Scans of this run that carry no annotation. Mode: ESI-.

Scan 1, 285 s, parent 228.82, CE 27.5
188.92 999
184.91 572
211.23 99
210.37 92
184.30 91
189.89 66
167.05 59
183.24 42
213.86 39
186.11 39
164.71 23

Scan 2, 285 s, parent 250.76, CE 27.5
206.72 999
205.93 416
178.91 224
188.84 184
233.14 168
235.21 120
220.27 111
231.92 86
248.29 63
194.30 56
177.26 53
102.80 47
193.19 47
222.15 46
221.48 45
203.45 38
236.12 36
209.91 36
110.89 31
179.90 30
109.11 29
137.06 28
181.87 28
134.98 27
153.27 24
218.01 23
183.03 22
145.00 21

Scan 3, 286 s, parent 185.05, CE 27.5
167.09 999
141.06 959
185.06 903
89.04 530
114.96 358
166.30 311
140.00 220
96.95 214
68.76 130
152.28 110
153.08 91
156.95 91
143.16 78
64.89 72
89.97 69
123.10 63
108.97 60
126.93 59
167.84 51
120.78 47
70.97 47
138.02 46
72.99 46
138.97 43
111.16 40
58.97 35
128.09 34
103.65 32

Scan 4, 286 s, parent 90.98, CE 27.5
90.88 999
70.90 55
58.95 53
88.99 20

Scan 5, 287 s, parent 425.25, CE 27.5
381.15 999
382.23 248

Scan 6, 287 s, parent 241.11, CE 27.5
223.22 999
141.04 718
224.21 155
197.19 129
195.20 68
225.01 60
209.01 49
222.15 43
142.03 40
179.20 38
99.07 36
180.81 28
198.46 27
172.91 23
110.71 22
225.92 22

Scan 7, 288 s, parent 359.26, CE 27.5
297.25 999
315.21 700
341.32 376
298.20 194
316.23 172
342.25 106
340.71 70
203.21 65
271.33 63
281.20 51
217.09 43
299.24 26
323.24 24
164.10 23

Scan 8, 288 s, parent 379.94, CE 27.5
347.98 999

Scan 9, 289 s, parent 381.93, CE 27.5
350.03 999
349.13 393
348.15 37

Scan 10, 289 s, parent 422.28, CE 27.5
316.13 999
256.05 232
123.97 192
317.12 165
232.15 146
203.08 53
257.11 34
406.14 31
150.87 29
231.06 21
407.27 20

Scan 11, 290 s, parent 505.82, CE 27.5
444.19 999
401.02 718
487.38 549
343.43 369
488.30 170
462.24 168
325.38 140
399.38 136
461.08 135
473.19 129
385.28 68
326.53 63
486.24 55
417.30 46
491.30 46
356.60 41
460.29 41
372.22 40
463.24 33
473.93 31
346.87 30
418.07 29
440.97 28
386.43 27
369.15 27
476.68 24
387.08 24
344.27 24

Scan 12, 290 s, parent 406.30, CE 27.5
362.32 999
288.10 324
332.08 242
363.24 160
225.14 72
289.25 44
387.28 37
333.23 33
306.20 22
388.26 21

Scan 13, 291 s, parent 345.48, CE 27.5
281.45 999
282.48 539
280.41 419
325.45 324
326.47 179
324.42 151
283.37 73
271.26 58
327.41 40
313.30 30
300.29 21

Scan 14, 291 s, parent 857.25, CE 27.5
844.62 999
840.47 672
842.20 470
839.71 123
835.97 42
837.51 40
841.56 38
838.14 28

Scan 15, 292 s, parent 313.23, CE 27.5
251.24 999
295.19 471
252.21 117
296.28 61

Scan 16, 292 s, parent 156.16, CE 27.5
156.21 999
111.08 136
137.06 123
113.04 117
126.86 96
137.81 46
85.08 42
141.03 40
112.33 33
139.23 33
57.91 25
82.84 23
99.10 21
114.00 18
124.82 16
127.63 15
129.10 12
96.97 11
70.89 9
86.02 7
147.07 6
108.94 4
98.05 4
100.90 4

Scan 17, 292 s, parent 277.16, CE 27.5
233.17 999
205.14 490
234.27 189
221.09 76
206.12 56

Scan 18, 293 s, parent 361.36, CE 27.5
299.24 999
343.32 407
317.28 226
300.25 200
344.37 91
318.28 54
325.28 30

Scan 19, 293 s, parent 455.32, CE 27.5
380.25 999
411.30 716
336.26 701
393.39 660
340.26 611
437.36 500
381.32 236
392.76 219
412.32 187
323.30 184
438.40 162
341.22 155
394.42 144
337.32 137
279.21 72
367.43 66
398.38 65
349.44 54
396.56 50
436.39 49
399.50 49
292.42 43
424.19 34
414.91 28
431.63 27
423.11 26
313.20 25
324.33 25

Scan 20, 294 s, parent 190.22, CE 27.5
190.11 999

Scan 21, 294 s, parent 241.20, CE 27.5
129.00 999
223.16 762
111.07 76
224.13 66
197.23 58
195.21 47
82.97 39
221.15 30
130.09 27
85.04 22

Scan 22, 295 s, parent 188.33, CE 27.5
188.40 999
169.13 33
162.98 11
140.86 11
143.13 8
170.14 6
171.05 2
111.02 2
168.09 2
124.98 2
151.14 1
145.12 1

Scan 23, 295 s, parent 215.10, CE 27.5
197.05 999
169.08 348
179.10 54
195.11 51
171.22 28
198.11 21

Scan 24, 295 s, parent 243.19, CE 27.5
224.16 999
225.13 916
128.96 688
130.01 601
197.17 539
127.04 234
112.73 197
128.01 156
198.23 149
212.91 135
184.96 108
226.21 107
243.11 85
196.26 72
228.82 67
222.23 67
98.92 55
223.44 52
199.06 48
131.15 47
185.59 45
110.90 43
113.99 42
125.02 28
83.07 25
227.04 22
207.26 21
241.26 21

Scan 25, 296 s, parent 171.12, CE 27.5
171.02 999
127.09 14
153.02 6

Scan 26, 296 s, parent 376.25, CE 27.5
358.29 999
343.17 588
360.26 336
359.24 268
301.16 233
314.19 216
357.21 190
344.12 142
361.16 111
331.60 103
311.11 99
257.33 88
302.12 73
315.19 68
298.14 64
332.29 61
234.04 55
340.30 52
307.14 50
241.16 47
168.13 47
269.29 44
347.01 42
312.19 40
313.29 40
299.24 40
333.13 34
342.10 33

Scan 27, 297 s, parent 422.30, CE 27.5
316.10 999
123.93 473
256.04 333
202.98 248
232.03 219
317.20 160
257.05 64
314.16 56
392.24 55
390.11 43
378.25 41
229.04 41
406.24 39
233.04 38
377.20 36
407.32 32
231.03 32
404.32 29
150.97 29
405.16 27
379.26 25

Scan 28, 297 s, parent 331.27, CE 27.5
313.27 999
314.37 217
273.12 56
331.23 42
287.06 21

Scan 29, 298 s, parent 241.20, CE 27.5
127.08 999
223.16 390
184.19 334
113.01 286
197.17 156
129.07 90
224.23 88
195.14 75
128.20 70
222.25 58
185.03 57
225.23 47
177.22 46
178.04 44
196.14 42
143.05 39
213.11 38
88.08 35
191.35 21
166.91 20

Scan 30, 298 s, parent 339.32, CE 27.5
277.25 999
321.29 397
265.12 205
278.27 174
322.27 94
182.97 29
253.23 27
295.16 27
320.27 26
283.20 24
306.89 22
237.15 20

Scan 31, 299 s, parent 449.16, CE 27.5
385.27 999
242.94 220
386.31 208
431.21 97
404.25 78
355.14 57
285.18 54
432.31 38
418.96 35
405.28 29
356.14 28

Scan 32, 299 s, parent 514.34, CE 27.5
514.30 999
496.33 70
353.41 57
371.35 34
497.35 32
354.38 29
412.39 28
470.26 22
512.39 17
370.35 16
369.46 16
432.40 15
413.48 15
495.28 14
351.45 13
430.24 11
431.41 9
481.13 9
394.29 9
411.25 8
455.36 8
372.13 8
325.76 6
469.17 6
454.40 6
407.37 5
450.44 5
341.82 5

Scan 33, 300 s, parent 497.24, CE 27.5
417.21 999
171.92 252
418.25 243
172.97 126
479.31 79
341.29 29

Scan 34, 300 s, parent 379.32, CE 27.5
235.61 999
292.18 763
335.09 559
327.32 224
362.00 218
360.37 201
378.98 199
345.98 197
304.34 194
307.39 187
156.96 150
236.26 132
366.36 113
143.08 107
302.29 106
316.14 92
285.06 87
195.24 85

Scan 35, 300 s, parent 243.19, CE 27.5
197.13 999
224.14 443
225.13 262
223.10 176
207.13 164
127.15 164
198.20 144
99.07 67
158.10 65
243.11 55
157.03 37
96.98 36
83.04 36
142.98 27
226.13 27
208.19 20

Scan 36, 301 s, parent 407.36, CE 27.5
345.29 999
343.29 740
346.32 258
344.30 181
353.31 166
289.23 121
371.30 106
327.29 100
389.36 80
325.22 66
251.24 53
372.35 36
354.32 35
328.41 26
290.22 26
341.27 22
362.90 22
326.32 22

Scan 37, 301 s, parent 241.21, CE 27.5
223.18 999
157.06 257
197.17 166
82.93 137
224.12 102
139.01 55
141.12 33
80.99 20

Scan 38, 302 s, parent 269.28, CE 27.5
251.15 999
169.03 400
223.25 147
252.21 131
249.19 57
171.14 54
225.27 47
224.20 47
197.18 41
195.22 41
170.11 36
233.23 24
269.19 22

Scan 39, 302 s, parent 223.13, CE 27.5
141.10 999
95.99 151
124.09 102
195.13 70
205.12 65
222.94 33
98.05 26

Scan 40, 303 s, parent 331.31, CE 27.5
313.22 999
314.26 245
331.20 50

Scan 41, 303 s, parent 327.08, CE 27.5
295.19 999
265.25 629
309.20 310
296.28 199
251.20 104
297.31 86
308.39 45
197.13 42
310.24 38
252.21 36
165.08 35
283.20 29
269.12 29
282.05 24
125.00 22
277.16 20

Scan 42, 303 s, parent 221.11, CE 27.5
177.05 999
203.10 71
123.04 47

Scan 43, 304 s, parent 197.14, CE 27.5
197.15 999
179.15 249
165.02 58
153.17 28
181.09 11
153.94 8
83.01 8
155.02 8
137.00 8
180.07 7

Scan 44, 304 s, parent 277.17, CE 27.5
233.13 999
205.16 425

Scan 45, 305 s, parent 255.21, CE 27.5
141.03 999
237.07 330
112.91 234
211.12 87
97.03 36
238.10 25
255.20 21
139.09 20
157.16 20

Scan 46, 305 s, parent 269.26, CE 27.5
225.20 999
251.19 851
141.02 311
157.10 286
139.14 282
155.09 159
226.21 152
252.23 131
127.15 120
250.51 113
269.26 88
223.11 80
197.20 51
224.16 38
221.47 36
140.17 33
233.20 28
190.21 27
111.00 25
143.01 25
157.95 23
167.14 21

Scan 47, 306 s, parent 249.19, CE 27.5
205.15 999
206.14 141

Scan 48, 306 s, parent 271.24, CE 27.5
253.19 999
225.16 730
226.21 278
254.18 168
252.09 148
143.01 75
144.06 68
269.24 45
155.11 43
211.25 42
227.19 34
169.22 27
141.10 23
142.23 23
206.26 22
126.02 22
271.34 21
125.09 21
126.98 21

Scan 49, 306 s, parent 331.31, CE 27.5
313.29 999
314.26 212
331.27 50

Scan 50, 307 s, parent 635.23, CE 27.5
407.29 999
481.25 213
543.26 145
408.21 126
463.25 100
307.07 89
253.24 66
482.24 45
381.11 41
227.07 34
544.27 24

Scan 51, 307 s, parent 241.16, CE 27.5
141.07 999

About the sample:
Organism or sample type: Rattus norvegicus
Instrument: Thermo Q Exactive Orbitrap
Preparation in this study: Brain hemisphere flash frozen in liquid nitrogen; reversed phase ACE Excel 2 C18-PFP column (100 x 2.1 mm, 2 um); Thermo Q Exactive Orbitrap, positive and negative modes.
Method: negative mode, reversed phase C18-PFP
Material: brain tissue
Sample: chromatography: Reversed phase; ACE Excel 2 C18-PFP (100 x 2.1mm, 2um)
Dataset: Cocaine administration and withdrawal
